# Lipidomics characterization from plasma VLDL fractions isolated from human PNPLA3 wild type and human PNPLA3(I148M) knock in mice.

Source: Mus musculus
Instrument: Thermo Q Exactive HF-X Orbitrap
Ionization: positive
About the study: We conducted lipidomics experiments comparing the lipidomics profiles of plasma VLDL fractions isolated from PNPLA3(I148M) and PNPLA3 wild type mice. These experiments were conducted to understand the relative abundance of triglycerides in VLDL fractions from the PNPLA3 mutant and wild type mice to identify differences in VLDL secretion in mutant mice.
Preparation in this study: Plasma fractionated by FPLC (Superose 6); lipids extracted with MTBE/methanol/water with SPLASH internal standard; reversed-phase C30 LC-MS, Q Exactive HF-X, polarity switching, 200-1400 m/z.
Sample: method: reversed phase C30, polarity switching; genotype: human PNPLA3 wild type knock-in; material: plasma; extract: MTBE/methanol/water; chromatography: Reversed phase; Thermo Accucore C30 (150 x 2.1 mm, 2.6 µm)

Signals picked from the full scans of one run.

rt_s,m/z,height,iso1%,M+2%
1521,381.224,3.5e5,-,-
1521,282.117,3.2e5,-,-
1521,307.213,3.1e5,-,-
1521,307.176,3.1e5,-,-
1521,241.070,3.0e5,-,-
1521,387.210,2.8e5,-,-
1521,255.145,2.7e5,-,-
1521,278.197,2.6e5,-,-
1521,333.166,2.6e5,-,-
1521,266.124,2.6e5,-,-
1521,276.145,2.6e5,-,-
1521,243.091,2.6e5,-,-
1521,285.192,2.6e5,-,-
1521,282.192,2.5e5,-,-
1521,321.192,2.4e5,-,-
1521,341.230,2.2e5,-,-
1521,257.070,2.0e5,-,-
1522,267.144,3.9e5,-,-
1522,329.157,3.8e5,-,-
1522,441.220,3.7e5,-,-
1522,274.151,3.7e5,-,-
1522,430.914,3.6e5,-,-
1522,399.210,3.6e5,-,-
1522,228.146,3.6e5,-,-
1522,291.156,3.5e5,-,-
1522,219.160,3.4e5,-,-
1522,296.133,3.3e5,-,-
1522,262.129,3.1e5,-,-
1522,295.956,3.0e5,-,-
1522,277.166,2.9e5,-,-
1522,377.204,2.8e5,-,-
1522,247.192,2.8e5,-,-
1522,271.176,2.8e5,-,-
1522,383.215,2.8e5,-,-
1522,238.130,2.7e5,-,-
1522,256.140,2.7e5,-,-
1522,340.932,2.7e5,-,-
1522,369.224,2.6e5,-,-
1522,373.307,2.6e5,-,-
1522,266.161,2.5e5,-,-
1522,293.161,2.5e5,-,-
1522,289.238,2.5e5,-,-
1522,335.144,2.4e5,-,-
1522,392.994,2.4e5,-,-
1522,283.151,2.4e5,-,-
1522,280.139,2.4e5,-,-
1522,297.192,2.4e5,-,-
1522,387.323,2.3e5,-,-
1522,220.119,2.3e5,-,-
1522,212.114,2.3e5,-,-
1522,252.109,2.2e5,-,-
1522,296.171,2.1e5,-,-
1522,272.135,2.1e5,-,-
1522,265.141,2.0e5,-,-
1522,256.202,1.9e5,-,-
1522,222.171,1.9e5,-,-
1522,280.213,1.8e5,-,-
1522,264.145,1.8e5,-,-
1522,381.199,1.7e5,-,-
1523,280.176,4.1e5,-,-
1523,354.188,3.9e5,-,-
1523,357.188,3.6e5,-,-
1523,395.215,3.5e5,-,-
1523,451.203,3.4e5,-,-
1523,293.197,3.3e5,-,-
1523,210.135,3.3e5,-,-
1523,309.228,3.3e5,-,-
1523,305.197,3.2e5,-,-
1523,407.215,3.1e5,-,-
1523,336.177,3.0e5,-,-
1523,401.226,2.9e5,-,-
1523,204.957,2.8e5,-,-
1523,340.172,2.7e5,-,-
1523,250.129,2.7e5,-,-
1523,363.250,2.7e5,-,-
1523,265.132,2.6e5,-,-
1523,224.893,2.6e5,-,-
1523,465.219,2.5e5,-,-
1523,291.181,2.5e5,-,-
1523,397.231,2.4e5,-,-
1523,388.194,2.4e5,-,-
1523,232.154,2.4e5,-,-
1523,324.177,2.3e5,-,-
1523,278.160,2.2e5,-,-
1524,381.236,4.0e5,-,-
1524,303.156,4.0e5,-,-
1524,279.156,3.8e5,-,-
1524,307.150,3.7e5,-,-
1524,319.188,3.6e5,-,-
1524,249.207,3.6e5,-,-
1524,396.198,3.5e5,-,-
1524,240.182,3.5e5,-,-
1524,411.210,3.4e5,-,-
1524,261.171,3.2e5,-,-
1524,335.182,3.2e5,-,-
1524,363.213,3.0e5,-,-
1524,291.218,3.0e5,-,-
1524,377.229,2.9e5,-,-
1524,349.209,2.9e5,-,-
1524,263.161,2.7e5,-,-
